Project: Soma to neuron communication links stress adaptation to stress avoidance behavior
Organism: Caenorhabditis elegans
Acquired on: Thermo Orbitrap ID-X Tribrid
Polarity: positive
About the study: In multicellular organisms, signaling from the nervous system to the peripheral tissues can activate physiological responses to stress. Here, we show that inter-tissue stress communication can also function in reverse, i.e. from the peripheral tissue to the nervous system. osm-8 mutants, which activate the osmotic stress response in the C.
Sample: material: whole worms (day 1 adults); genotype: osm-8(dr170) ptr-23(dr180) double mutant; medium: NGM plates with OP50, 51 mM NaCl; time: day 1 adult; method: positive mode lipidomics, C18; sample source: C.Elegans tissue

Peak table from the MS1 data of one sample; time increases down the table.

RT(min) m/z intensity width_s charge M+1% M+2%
9.85 714.507 8.3e5 11 1 42 11
9.85 676.491 6.0e5 9 1 42 -
9.87 374.254 2.0e5 21 - - -
9.87 348.238 1.9e5 24 - - -
9.87 330.228 1.6e5 33 - - -
9.90 890.638 1.4e6 14 1 60 19
9.90 814.536 2.5e5 8 1 40 -
9.90 392.264 1.9e5 24 - - -
9.92 792.554 1.8e6 11 1 49 -
9.92 553.895 2.7e5 8 2 68 -
9.92 448.291 2.6e5 21 1 19 -
9.92 832.627 2.6e5 11 - - -
9.92 832.637 2.4e5 9 - - -
9.92 1106.783 1.9e5 9 1 77 -
9.92 850.607 1.8e5 9 1 52 -
9.95 698.499 8.7e5 8 1 45 13
9.95 726.530 6.2e5 8 1 54 -
9.95 739.527 4.2e5 6 - - -
9.95 274.165 2.3e5 108 - - -
9.95 334.222 2.3e5 26 - - -
9.98 436.342 4.6e5 23 - - -
9.98 364.233 3.1e5 52 - - -
9.98 390.249 3.0e5 27 - - -
9.98 790.538 2.4e5 11 1 75 -
9.98 432.296 2.1e5 23 - - -
9.98 464.285 1.9e5 20 - - -
9.98 462.306 1.7e5 35 - - -
9.98 418.280 1.6e5 32 - - -
10.00 688.491 4.0e5 9 1 49 -
10.00 406.244 3.7e5 30 - - -
10.00 350.217 2.6e5 30 - - -
10.00 404.264 2.5e5 32 1 35 -
10.00 413.266 2.4e5 18 1 31 -
10.00 446.275 1.5e5 30 - - -
10.03 640.588 2.4e5 9 1 43 -
10.03 744.519 1.5e5 14 - - -
10.05 726.507 1.3e6 12 1 43 -
10.05 703.575 9.7e5 9 1 42 10
10.05 814.607 3.6e5 11 1 32 -
10.05 778.536 3.5e5 14 1 47 -
10.05 744.589 3.3e5 9 - - -
10.08 1488.100 1.8e6 8 1 91 41
10.08 802.607 1.5e6 9 1 48 12
10.08 1482.054 1.0e6 6 1 91 50
10.08 767.537 8.3e5 14 - - -
10.08 706.539 4.4e5 11 1 41 -
10.08 1476.007 4.1e5 6 1 97 40
10.08 760.488 3.7e5 9 1 46 -
10.10 841.570 5.7e5 9 1 54 -
10.10 730.538 4.1e5 11 1 46 -
10.10 782.508 1.5e5 11 1 43 -
10.13 840.622 1.7e6 12 1 50 15
10.15 427.251 7.4e5 11 1 20 12
10.15 604.370 6.5e5 11 1 44 -
10.15 587.344 4.3e5 11 1 35 -
10.15 782.522 3.2e5 9 1 44 -
10.15 782.532 2.9e5 12 - - -
10.18 735.601 6.0e5 8 1 37 13
10.18 786.504 4.3e5 11 1 50 -
10.23 794.608 5.6e5 8 - - -
10.23 794.632 2.0e5 8 - - -
10.25 852.622 1.7e6 12 1 52 17
10.28 895.690 2.2e5 23 - - -
10.30 880.590 1.8e5 12 1 68 -
10.33 792.552 1.2e6 12 1 48 -
10.33 752.523 8.4e5 12 1 52 -
10.33 828.622 7.6e5 12 1 51 -
10.33 734.560 4.0e5 11 - - -
10.38 808.625 5.5e5 12 - - -
10.38 664.492 5.4e5 9 1 33 -
10.38 714.507 5.3e5 11 1 42 -
10.38 858.599 1.7e5 11 1 57 -
10.41 808.521 2.8e5 17 1 50 -
10.41 1006.767 1.8e5 9 1 55 -
10.43 733.586 6.6e5 9 1 48 -
10.43 726.508 3.0e5 11 - - -
10.43 846.540 2.1e5 12 1 73 -
10.43 1223.868 2.0e5 6 2 99 -
10.43 831.068 2.0e5 6 - - -
10.43 925.700 1.8e5 21 1 39 -
10.46 740.523 1.0e6 18 1 46 11
10.46 808.635 7.2e5 9 1 40 -
10.46 819.575 3.1e5 9 2 93 -
10.46 808.649 2.4e5 15 1 34 -
10.48 706.538 1.0e6 9 1 41 11
10.48 851.635 5.8e5 8 1 35 -
10.48 779.556 1.5e5 9 - - -
10.51 676.491 1.8e6 9 1 42 -
10.51 746.651 3.1e5 8 1 50 -
10.51 730.538 2.3e5 8 1 42 -
10.51 413.266 1.9e5 20 1 28 -
10.53 768.555 3.2e5 11 - - -
10.53 805.572 2.7e5 9 - - -
10.53 1446.053 1.7e5 6 1 97 -
10.56 790.607 6.2e5 20 1 52 14
10.56 755.539 4.6e5 18 - - -
10.58 770.523 8.4e5 11 1 29 -
10.58 790.538 7.4e5 11 1 48 -
10.58 771.609 4.7e5 9 - - -
10.58 871.689 2.1e5 11 1 65 -
